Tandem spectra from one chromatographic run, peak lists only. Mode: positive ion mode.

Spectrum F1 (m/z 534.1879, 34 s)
Very strong: 369.112	222.044. Strong: 240.054. Medium: 387.124	178.054. Weak: 351.101	204.033	196.064	166.087.

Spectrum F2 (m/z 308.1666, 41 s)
Very strong: 308.169	195.113. Medium: 211.105	167.118	138.052.

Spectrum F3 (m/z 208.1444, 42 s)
Very strong: 208.145. Strong: 84.960. Medium: 184.969	149.060	143.997	125.986	102.970. Weak: 190.108	190.087	173.081	162.092.

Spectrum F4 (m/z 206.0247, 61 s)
Very strong: 206.025	189.074. Strong: 147.064. Medium: 191.001	171.022	146.060. Weak: 188.071	188.020	171.063	157.997	147.081	145.084	141.978	133.988	133.084	119.069	88.021	84.044	76.076.

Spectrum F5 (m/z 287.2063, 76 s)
Very strong: 225.124. Strong: 242.151	197.129	86.097. Weak: 229.104.

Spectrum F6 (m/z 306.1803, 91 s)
Very strong: 261.124	197.129. Strong: 283.114. Medium: 301.124	169.085	136.075	120.081. Weak: 281.247	273.129	219.174	133.154	107.049.

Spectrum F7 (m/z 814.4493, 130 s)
Very strong: 244.129. Strong: 517.302	440.251	321.181	293.185. Medium: 742.411	529.305	528.300	487.292	312.191	303.170	291.170	263.176	217.119	216.124	211.144	183.150	180.102	147.077. Weak: 418.235	311.195	169.134.

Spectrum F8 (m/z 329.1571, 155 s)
Very strong: 329.157	255.121. Strong: 197.079	183.063	181.084	137.058	123.042. Medium: 229.134	165.052	138.065	98.984	95.047	86.097	80.023. Weak: 285.197	239.089	197.114	179.105	125.021	116.071.

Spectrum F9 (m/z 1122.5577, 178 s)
Very strong: 1122.551. Strong: 1033.539. Medium: 1105.525	865.454	755.727	655.319	501.247. Weak: 89.084.

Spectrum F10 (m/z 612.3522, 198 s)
Very strong: 287.150	259.155	174.066. Weak: 199.144	86.097.

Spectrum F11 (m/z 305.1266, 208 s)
Very strong: 177.007	149.012. Strong: 195.018	131.002. Medium: 305.126	167.023. Weak: 86.097.

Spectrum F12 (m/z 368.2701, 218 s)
Very strong: 101.060. Strong: 336.253. Medium: 290.247. Weak: 117.091.

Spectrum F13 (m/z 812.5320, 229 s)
Very strong: 345.290. Strong: 812.529. Medium: 373.286	178.159.

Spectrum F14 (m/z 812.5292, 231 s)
Very strong: 345.290. Strong: 812.528. Medium: 373.285	178.159.

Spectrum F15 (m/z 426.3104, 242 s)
Very strong: 101.060. Strong: 215.139. Medium: 309.181	117.091. Weak: 179.162	178.159	86.096.

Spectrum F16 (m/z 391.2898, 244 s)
Very strong: 391.295	149.023. Medium: 345.290	178.159	167.034.

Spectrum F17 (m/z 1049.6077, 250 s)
Very strong: 395.269. Strong: 178.159. Medium: 1049.613.

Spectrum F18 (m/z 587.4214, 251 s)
Very strong: 587.418	345.291. Medium: 373.286	178.160	89.060. Weak: 133.086.

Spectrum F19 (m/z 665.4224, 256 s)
Very strong: 665.428	409.285. Strong: 178.159. Medium: 437.279. Weak: 133.086	89.060.

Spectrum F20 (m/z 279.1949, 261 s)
Very strong: 279.193	175.148	149.024. Strong: 215.180	123.081. Medium: 261.186	233.191	173.132	159.117	151.112	145.101	133.101	127.075	119.086	95.086	81.070	80.948. Weak: 163.111	141.091	121.101	109.101	105.070.

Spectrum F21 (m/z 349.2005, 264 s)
Very strong: 349.198	303.195	243.174. Strong: 225.164. Medium: 303.112	291.156	285.184. Weak: 331.188	271.168	215.180	193.084	149.023	123.080	95.085.

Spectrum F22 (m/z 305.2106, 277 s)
Very strong: 305.209	287.201. Strong: 259.205. Medium: 269.189	247.166	245.190	245.153	241.196	229.121	135.081	121.101	109.102	97.101	95.086	90.977	81.070. Weak: 269.154	260.720	213.128	189.090	97.065	85.065.

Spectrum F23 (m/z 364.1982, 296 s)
Very strong: 226.109. Strong: 256.119. Medium: 318.217.

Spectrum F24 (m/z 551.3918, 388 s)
Very strong: 116.053. Strong: 164.020	88.022.

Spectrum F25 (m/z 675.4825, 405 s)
Very strong: 675.482	549.412. Medium: 467.334	449.327. Weak: 601.482	149.024.

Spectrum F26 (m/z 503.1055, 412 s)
Very strong: 299.061	167.056. Strong: 344.977	149.045	91.057. Medium: 415.037	359.029	283.030	281.050	239.095. Weak: 221.085.

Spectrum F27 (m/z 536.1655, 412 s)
Very strong: 299.061. Strong: 167.056. Medium: 503.108	415.037	359.029	344.977	283.030	281.050	239.095	149.045	91.057. Weak: 225.043	223.064.

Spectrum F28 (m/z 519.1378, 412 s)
Very strong: 299.061. Strong: 344.977	167.056. Medium: 415.037	359.028	283.031	281.050	239.095	225.043	149.045	109.101	91.057. Weak: 223.064.

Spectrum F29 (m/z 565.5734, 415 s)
Very strong: 310.310	282.279. Strong: 327.336	309.326	299.306	281.295. Medium: 89.060. Weak: 496.838.

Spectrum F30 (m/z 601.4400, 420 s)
Very strong: 601.443. Medium: 501.392	393.299	231.136. Weak: 557.455	487.373	438.460	344.223	320.340	293.252	283.910	275.205	264.812	252.845.

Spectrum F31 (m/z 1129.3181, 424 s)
Very strong: 359.028	355.071	299.061	239.095	225.044	167.055	91.057. Strong: 429.089	360.029	356.072	300.062	285.011	221.085	149.045. Medium: 430.088	418.994	415.038	344.976	295.101	281.051	240.096	222.087.

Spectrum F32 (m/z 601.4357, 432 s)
Very strong: 601.435. Strong: 475.377. Weak: 534.309	531.440	524.261	136.042	116.053.

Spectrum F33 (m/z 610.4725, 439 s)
Very strong: 181.122. Strong: 310.310	282.279. Medium: 565.567	327.338	309.326	299.305	281.295. Weak: 447.348	165.092	101.023	85.101.

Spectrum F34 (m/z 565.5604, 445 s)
Very strong: 310.310	282.279. Strong: 309.326	299.305	281.295. Medium: 565.557	496.836	327.336.

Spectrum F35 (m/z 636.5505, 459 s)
Very strong: 545.456	265.179. Strong: 349.238	293.175	233.153. Medium: 518.465	489.395	331.227	303.232	275.164	247.169	237.186	209.118	191.107	177.091	173.097	149.096	89.060. Weak: 519.438	219.102	121.101	109.101.

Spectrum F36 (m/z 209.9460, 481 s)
Very strong: 192.102	151.039	87.044. Strong: 175.097	144.961. Medium: 193.994	186.965	127.980	111.100	86.956	81.982.

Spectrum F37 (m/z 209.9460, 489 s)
Very strong: 192.102	87.044. Strong: 186.965	151.040	144.961. Medium: 175.097	116.966	86.956.

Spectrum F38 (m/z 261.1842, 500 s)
Very strong: 261.185. Strong: 237.908. Medium: 205.123. Weak: 255.919	219.897	219.174	127.886	84.960.

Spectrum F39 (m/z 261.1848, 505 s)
Very strong: 261.185. Strong: 237.908. Medium: 205.122. Weak: 255.918	131.112	127.039	101.113	84.027.

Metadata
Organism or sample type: Amycolatopsis
Instrument: Q-Exactive
Study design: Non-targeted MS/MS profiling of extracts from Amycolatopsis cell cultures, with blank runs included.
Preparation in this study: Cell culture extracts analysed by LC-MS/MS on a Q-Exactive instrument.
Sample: material: cell culture extract; method: Q-Exactive LC-MS/MS
Project: Amycolatopsis Extracts
Tags: Amycolatopsis, LC-MS/MS, extracts
MassIVE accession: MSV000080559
